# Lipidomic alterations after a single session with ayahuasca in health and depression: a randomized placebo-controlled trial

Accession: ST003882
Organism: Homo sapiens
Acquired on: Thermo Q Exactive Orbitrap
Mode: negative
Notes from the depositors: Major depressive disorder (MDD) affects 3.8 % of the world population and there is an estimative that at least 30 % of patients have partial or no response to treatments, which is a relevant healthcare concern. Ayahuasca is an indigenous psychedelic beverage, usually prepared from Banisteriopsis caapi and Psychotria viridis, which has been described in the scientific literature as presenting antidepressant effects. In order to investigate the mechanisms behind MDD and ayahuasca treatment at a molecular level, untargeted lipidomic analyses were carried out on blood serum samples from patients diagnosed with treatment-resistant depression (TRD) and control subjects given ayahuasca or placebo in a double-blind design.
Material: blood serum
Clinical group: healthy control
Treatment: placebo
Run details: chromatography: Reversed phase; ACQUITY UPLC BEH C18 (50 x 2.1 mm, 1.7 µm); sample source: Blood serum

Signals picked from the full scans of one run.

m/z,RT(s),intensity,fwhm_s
403.1964,520,1.4e5,4
448.9975,520,1.4e5,8
375.1664,520,1.2e5,15
421.3093,521,3.7e5,5
371.1702,521,2.0e5,7
390.9147,521,1.8e5,5
203.0294,521,1.6e5,8
257.2395,521,1.3e5,9
183.0045,521,1.2e5,5
155.1076,521,9.4e4,6
465.0468,521,4.2e5,9
387.0259,521,3.4e5,40
698.3289,521,2.6e5,9
389.1820,521,1.8e5,11
283.1913,521,1.6e5,7
913.5566,521,1.4e5,8
413.2213,521,1.4e5,5
394.9809,521,1.2e5,10
289.1291,521,1.2e5,12
854.5927,522,4.6e5,48
417.3407,522,4.0e5,25
484.2645,522,3.1e5,27
647.5110,522,2.7e5,49
593.5151,522,2.2e5,22
132.8678,522,2.1e5,43
845.6753,522,2.1e5,10
302.9990,522,2.0e5,7
794.5688,522,1.7e5,8
585.2771,522,1.5e5,6
234.9754,522,1.4e5,4
229.1443,522,1.3e5,19
173.0818,522,1.2e5,12
423.3841,523,3.5e5,17
365.0318,523,2.8e5,22
213.0155,523,1.6e5,6
116.0800,523,1.2e5,9
178.0954,523,1.1e5,6
126.9050,523,2.4e5,60
592.3203,523,2.0e5,16
551.3431,523,1.8e5,12
621.2622,523,1.8e5,14
657.3718,523,1.7e5,12
675.2909,524,5.0e5,47
217.0136,524,3.3e5,6
793.5681,524,3.0e5,12
463.3283,524,2.5e5,12
731.4772,524,2.4e5,17
319.0339,524,2.3e5,6
433.3165,524,2.1e5,9
257.1030,524,1.8e5,60
327.2539,524,1.4e5,46
665.3161,524,1.4e5,9
241.1446,524,1.4e5,12
391.3163,525,5.0e5,9
542.3004,525,3.8e5,24
116.3283,525,3.0e5,57
687.5421,525,2.0e5,7
407.1866,525,2.0e5,17
473.2819,525,1.6e5,4
285.2069,525,1.3e5,6
345.1552,525,1.2e5,6
275.0265,525,1.1e5,9
515.2812,526,4.0e5,9
159.9754,526,3.5e5,6
116.5792,526,2.0e5,66
967.5537,526,1.9e5,4
358.9457,526,1.8e5,19
271.2280,526,1.8e5,52
425.3644,526,1.7e5,12
287.0446,526,1.6e5,13
125.0972,526,1.6e5,17
775.6128,526,3.9e5,52
391.3056,526,3.8e5,32
641.2609,526,3.4e5,9
855.5922,526,3.0e5,16
228.2049,526,2.3e5,18
621.2078,526,2.3e5,31
441.0183,526,2.2e5,18
139.0070,526,2.1e5,27
341.1960,526,2.1e5,5
116.2039,526,2.0e5,57
243.1602,526,1.8e5,8
196.9942,526,1.7e5,17
521.2771,527,4.1e5,55
671.2962,527,3.1e5,27
603.3066,527,2.7e5,29
509.3340,527,2.2e5,11
693.3020,527,2.1e5,26
495.4421,527,2.1e5,9
853.5340,527,2.1e5,10
366.2703,527,2.1e5,13
433.2087,527,2.1e5,7
318.9950,527,1.9e5,19
216.9175,527,1.8e5,30
510.3536,527,1.7e5,11
347.1715,527,1.6e5,4
336.9642,527,1.5e5,6
393.1707,527,1.4e5,18
492.2466,528,3.3e5,80
544.2312,528,3.3e5,24
408.2863,528,2.0e5,16
271.1189,528,1.9e5,27
173.0819,528,1.1e5,10
595.2761,529,3.4e5,14
141.0225,529,3.4e5,57
437.0253,529,2.5e5,32
717.4617,529,2.4e5,13
484.3129,529,2.3e5,19
581.5148,529,2.1e5,9
243.1238,529,2.1e5,25
203.0296,529,2.1e5,9
629.3389,529,1.6e5,14
525.3094,529,2.8e5,51
565.2678,529,2.8e5,28
605.2505,529,2.4e5,32
517.3010,529,2.1e5,19
300.0813,529,1.5e5,7
691.3393,529,1.4e5,6
465.0332,530,4.3e5,6
216.9916,530,3.9e5,30
845.6754,530,2.4e5,9
234.9214,530,2.3e5,6
369.3011,530,2.0e5,10
285.1344,530,1.2e5,10
548.3149,531,2.4e5,22
616.2715,531,2.3e5,17
567.2240,531,2.0e5,9
298.1564,531,1.7e5,57
336.9098,531,1.5e5,11
431.2277,531,1.5e5,13
116.4531,531,1.4e5,80
168.0303,531,1.4e5,12
159.1026,531,1.3e5,7
241.1809,531,1.3e5,14
217.0134,531,3.6e5,7
118.9695,531,2.1e5,40
300.2627,531,2.0e5,39
146.9690,531,1.6e5,8
224.0230,531,1.6e5,7
148.9700,531,1.1e5,7
659.5491,532,2.2e5,6
675.5417,532,1.6e5,7
412.9507,532,1.6e5,4
270.2521,532,1.4e5,6
361.1866,532,1.3e5,9
325.3112,533,3.8e5,21
689.3625,533,2.4e5,11
434.8612,533,2.1e5,18
203.0295,533,2.0e5,8
209.9689,533,1.9e5,9
112.9824,533,1.5e5,7
418.9137,533,1.4e5,9
257.1395,534,2.2e5,28
224.9928,534,1.8e5,5
162.0197,534,1.5e5,6
311.9014,534,1.4e5,9
202.9968,534,1.3e5,8
171.0199,534,1.2e5,5
597.2185,534,2.7e5,22
508.4807,534,2.3e5,19
425.3643,534,1.9e5,12
215.1290,534,1.8e5,6
457.9980,534,1.6e5,6
301.0775,534,1.3e5,7
156.9809,534,1.3e5,12
509.3581,535,5.0e5,17
509.3531,536,4.9e5,35
465.3611,536,4.3e5,62
285.0263,536,2.0e5,37
285.2073,536,1.1e5,4
604.2522,536,3.6e5,33
304.9641,536,2.9e5,26
434.9326,536,2.3e5,25
180.0666,536,2.0e5,49
336.9643,536,2.0e5,4
140.9722,536,1.8e5,77
317.1968,536,1.7e5,8
301.0106,536,1.6e5,21
466.2819,537,4.9e5,21
480.3249,537,4.0e5,44
217.0136,537,3.7e5,11
297.2800,537,3.2e5,74
141.0235,537,3.1e5,3
367.3583,537,2.7e5,18
495.3176,537,1.7e5,11
913.5563,537,1.5e5,19
227.0922,537,1.1e5,4
519.3487,538,2.8e5,24
563.2769,538,2.7e5,7
391.3055,538,2.5e5,18
487.2095,538,2.2e5,6
625.2866,538,2.0e5,20
227.1290,538,1.4e5,28
204.0263,538,1.3e5,6
259.1551,539,1.4e5,7
378.0587,539,1.2e5,7
379.0548,539,1.1e5,5
637.3053,539,2.7e5,10
839.5746,539,2.0e5,7
127.0400,539,1.7e5,17
408.2867,539,1.5e5,7
264.9461,539,1.5e5,9
428.9153,539,1.3e5,9
137.0275,540,5.0e5,32
285.2707,540,2.7e5,35
566.3804,540,2.2e5,6
466.0415,540,2.1e5,19
135.0452,540,2.1e5,48
216.9175,540,1.9e5,30
241.1447,540,1.8e5,6
255.9489,540,1.6e5,4
473.2824,540,1.6e5,9
194.9886,540,1.4e5,4
215.1652,540,1.1e5,6
141.0533,540,1.1e5,5
343.1756,540,1.0e5,6
592.3206,541,1.7e5,18
243.1601,541,1.6e5,12
687.3082,541,1.4e5,8
213.1133,541,1.1e5,9
602.3100,542,5.0e5,59
465.0353,542,4.6e5,9
531.2849,542,4.5e5,58
693.2471,542,4.4e5,47
487.2897,542,2.9e5,62
301.0779,542,2.0e5,5
621.2619,542,1.9e5,14
698.3282,542,1.8e5,24
389.1825,542,1.8e5,17
271.1917,542,1.7e5,9
403.2330,542,1.7e5,9
224.0232,542,1.7e5,6
315.1811,542,1.5e5,5
681.3019,543,2.2e5,11
168.0197,543,2.2e5,37
224.9929,543,2.1e5,70
245.9969,543,2.0e5,7
629.3019,543,1.4e5,6
293.8913,544,1.7e5,6
176.9810,544,1.6e5,35
159.1025,544,1.4e5,4
537.4871,544,1.3e5,6
141.0111,544,3.0e5,14
466.5752,544,1.9e5,8
327.1450,544,1.8e5,9
442.9795,544,1.7e5,9
801.2640,544,1.7e5,4
270.2522,544,1.5e5,8
582.3770,545,4.0e5,12
202.0294,545,3.4e5,5
463.3281,545,2.1e5,19
200.1737,545,1.5e5,11
127.9965,545,1.3e5,7
101.0608,546,1.7e5,61
285.2070,546,1.6e5,14
203.0293,546,1.5e5,10
221.9994,546,1.4e5,9
387.3295,546,1.3e5,7
113.0608,546,2.0e5,47
433.3166,546,2.0e5,17
203.0297,546,1.9e5,10
387.2645,546,1.4e5,6
116.0799,546,1.3e5,9
215.1651,546,1.1e5,6
845.6748,547,2.4e5,17
717.4617,547,2.0e5,19
303.1445,547,1.2e5,8
579.5347,548,2.4e5,17
387.2029,548,2.1e5,12
301.1654,548,1.9e5,16
411.3484,548,1.8e5,8
234.1580,548,1.7e5,74
200.9451,548,1.5e5,10
621.0013,548,1.5e5,5
583.3820,548,1.4e5,11
465.2143,548,1.1e5,8
215.0099,549,2.1e5,91
378.0591,549,1.6e5,9
196.9942,549,1.5e5,14
375.2028,549,1.4e5,30
255.9490,549,1.2e5,27
339.3266,549,4.9e5,29
360.0170,549,2.2e5,22
365.3426,549,1.8e5,6
122.0329,549,1.6e5,17
157.0355,549,1.5e5,6
408.2861,549,1.5e5,6
168.0302,549,1.4e5,7
276.9314,549,1.3e5,9
466.2820,550,3.9e5,10
558.3019,550,1.9e5,52
369.3011,550,1.6e5,6
178.0954,550,1.4e5,13
149.0093,550,1.3e5,12
431.0301,550,1.3e5,6
216.9944,551,4.3e5,65
364.8889,551,1.8e5,16
317.1969,551,1.8e5,27
407.2655,551,1.4e5,4
269.0131,551,1.2e5,9
217.0135,551,3.9e5,8
141.0110,551,2.8e5,9
156.9985,551,1.3e5,6
336.9642,551,1.2e5,7
460.3304,552,2.3e5,26
445.2670,552,1.9e5,7
245.1030,552,1.6e5,16
364.9853,552,1.4e5,19
159.1025,552,1.3e5,5
465.5674,553,3.2e5,15
141.0224,553,3.1e5,21
201.0768,553,2.0e5,18
537.3889,553,1.9e5,13
465.2439,553,1.8e5,6
508.4803,553,1.8e5,7
173.1182,553,1.5e5,4
197.9630,553,1.5e5,6
280.9740,553,1.3e5,5
319.0337,554,2.1e5,49
693.3010,554,1.8e5,12
241.1808,554,1.6e5,4
141.0532,554,1.2e5,5
358.9458,554,1.2e5,8
255.1240,554,1.1e5,9
202.9968,554,2.0e5,6
217.0872,554,1.9e5,52
199.1339,554,1.8e5,29
446.2607,554,1.7e5,9
495.3178,554,1.4e5,15
390.2964,554,1.0e5,7
676.2925,555,3.0e5,20
801.2627,555,2.6e5,23
586.3339,555,2.4e5,68
741.2965,555,2.3e5,11
442.9794,555,2.0e5,14
687.3093,555,1.7e5,8
793.5670,555,1.7e5,7
369.3010,555,1.7e5,9
562.2884,555,1.4e5,16
378.9846,555,1.4e5,11
486.3103,555,1.3e5,5
637.3056,556,2.0e5,9
694.2477,556,1.9e5,11
203.0295,556,1.8e5,4
155.1078,556,1.6e5,8
146.9690,556,1.5e5,13
415.2332,556,1.4e5,12
313.1294,556,1.3e5,13
359.2079,556,1.1e5,7
465.2629,557,3.4e5,19
863.5650,557,2.4e5,5
256.9461,557,1.6e5,6
156.9810,557,1.6e5,7
283.1549,557,1.6e5,4
509.3154,557,1.3e5,4
293.8912,557,1.0e5,7
697.3268,557,3.8e5,22
465.0403,557,3.1e5,12
461.2398,557,1.9e5,8
336.9098,557,1.7e5,21
766.2874,557,1.7e5,44
345.2281,557,1.5e5,12
171.0662,557,1.4e5,5
445.2432,557,1.4e5,8
127.0401,557,1.4e5,6
548.3150,557,1.2e5,6
639.5687,558,4.1e5,12
239.1288,558,2.2e5,73
357.1918,558,2.0e5,29
186.1135,558,1.4e5,9
535.3857,558,1.4e5,11
522.2390,559,1.7e5,4
588.3063,559,1.6e5,14
148.9701,559,1.4e5,12
453.3940,559,1.0e5,9
204.0264,559,2.0e5,14
299.1862,559,1.1e5,6
391.3054,559,1.1e5,7
149.0606,559,1.1e5,4
640.5709,560,1.7e5,8
347.1711,560,1.7e5,14
331.1766,560,1.5e5,9
282.2519,560,1.4e5,6
122.0328,560,1.3e5,12
201.0305,560,1.2e5,8
487.2099,560,1.1e5,6
141.0112,561,2.7e5,10
803.2623,561,1.8e5,12
156.9441,561,1.8e5,27
490.8727,561,1.5e5,9
169.0169,561,1.4e5,11
301.1293,561,1.3e5,8
767.2849,561,1.1e5,4
405.2135,561,1.0e5,7
221.9991,561,1.0e5,4
264.9462,562,1.4e5,9
213.0155,562,1.3e5,12
433.3167,562,1.3e5,8
168.0302,562,1.0e5,9
145.0869,562,9.5e4,5
